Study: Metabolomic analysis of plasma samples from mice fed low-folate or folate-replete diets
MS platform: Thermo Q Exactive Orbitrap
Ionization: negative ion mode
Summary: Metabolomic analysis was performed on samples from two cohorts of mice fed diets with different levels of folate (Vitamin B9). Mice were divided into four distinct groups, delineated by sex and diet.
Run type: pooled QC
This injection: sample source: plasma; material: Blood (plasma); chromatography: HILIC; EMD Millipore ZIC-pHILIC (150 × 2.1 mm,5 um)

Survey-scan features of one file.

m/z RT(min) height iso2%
247.064 6.86 2.1e5 -
125.991 6.86 2.0e5 -
131.035 6.86 1.3e5 -
387.078 6.86 1.2e5 -
145.051 6.86 9.3e4 -
199.098 6.86 8.9e4 -
344.017 6.86 8.4e4 -
294.180 6.86 8.0e4 -
241.010 6.86 6.0e4 -
311.043 6.86 5.8e4 -
285.046 6.86 5.8e4 -
222.890 6.86 5.3e4 -
83.014 6.86 5.0e4 -
201.018 6.86 4.6e4 -
207.069 6.86 4.5e4 -
352.106 6.86 4.3e4 -
146.974 6.86 4.3e4 -
229.109 6.86 3.8e4 -
224.028 6.86 3.7e4 -
224.888 6.86 3.6e4 -
173.057 6.88 2.6e5 -
225.036 6.88 2.0e5 -
143.035 6.88 1.3e5 -
318.997 6.88 1.0e5 -
374.150 6.88 9.4e4 -
158.083 6.88 8.5e4 -
229.033 6.88 7.5e4 -
163.068 6.88 7.2e4 -
336.080 6.88 6.5e4 -
299.990 6.88 6.0e4 -
163.117 6.88 4.8e4 -
404.124 6.88 4.8e4 -
225.969 6.88 4.8e4 -
366.995 6.88 4.4e4 -
125.025 6.88 4.4e4 -
277.145 6.88 4.1e4 -
172.993 6.88 3.9e4 -
219.019 6.88 3.8e4 -
235.122 6.88 3.7e4 -
93.046 6.90 3.4e5 -
301.006 6.90 1.2e5 -
234.935 6.90 1.2e5 -
130.051 6.90 1.1e5 -
245.067 6.90 8.0e4 -
203.068 6.90 8.0e4 -
365.137 6.90 7.3e4 -
159.018 6.90 6.1e4 -
203.042 6.90 5.7e4 -
264.088 6.90 4.9e4 -
291.008 6.90 3.9e4 -
99.045 6.90 3.8e4 -
374.088 6.90 3.5e4 -
369.061 6.92 2.5e5 -
207.831 6.92 2.2e5 -
167.035 6.92 1.3e5 -
122.976 6.92 1.0e5 -
236.932 6.92 8.1e4 -
179.002 6.92 4.6e4 -
256.094 6.92 4.3e4 -
298.762 6.92 4.0e4 -
174.017 6.92 3.7e4 -
198.866 6.94 1.1e5 -
265.148 6.94 7.8e4 -
170.083 6.94 4.7e4 -
320.048 6.94 4.4e4 -
144.046 6.94 3.9e4 -
146.083 6.96 4.5e5 -
216.100 6.96 2.7e5 -
278.125 6.96 2.3e5 -
172.008 6.96 1.0e5 -
305.038 6.96 4.8e4 -
102.020 6.96 4.6e4 -
244.060 6.96 4.1e4 -
265.045 6.97 2.2e5 -
183.042 6.97 4.6e4 -
116.072 6.99 2.0e5 -
102.056 6.99 1.0e5 -
243.058 6.99 7.4e4 -
869.268 6.99 5.4e4 -
360.972 6.99 3.9e4 -
146.083 7.01 4.6e5 -
156.944 7.01 7.1e4 -
189.077 7.01 6.7e4 -
130.088 7.03 4.7e5 -
155.047 7.03 4.1e5 -
221.067 7.03 2.9e5 -
230.104 7.03 1.7e5 -
161.010 7.03 1.5e5 -
155.947 7.03 9.4e4 -
110.025 7.03 4.0e4 -
176.057 7.05 5.6e4 -
173.958 7.07 1.9e5 -
174.955 7.07 1.4e5 -
220.937 7.07 6.1e4 -
204.914 7.07 5.2e4 -
376.072 7.09 5.8e4 -
320.896 7.09 4.5e4 -
116.066 7.09 3.5e4 -
128.072 7.11 1.4e5 -
869.126 7.11 9.1e4 -
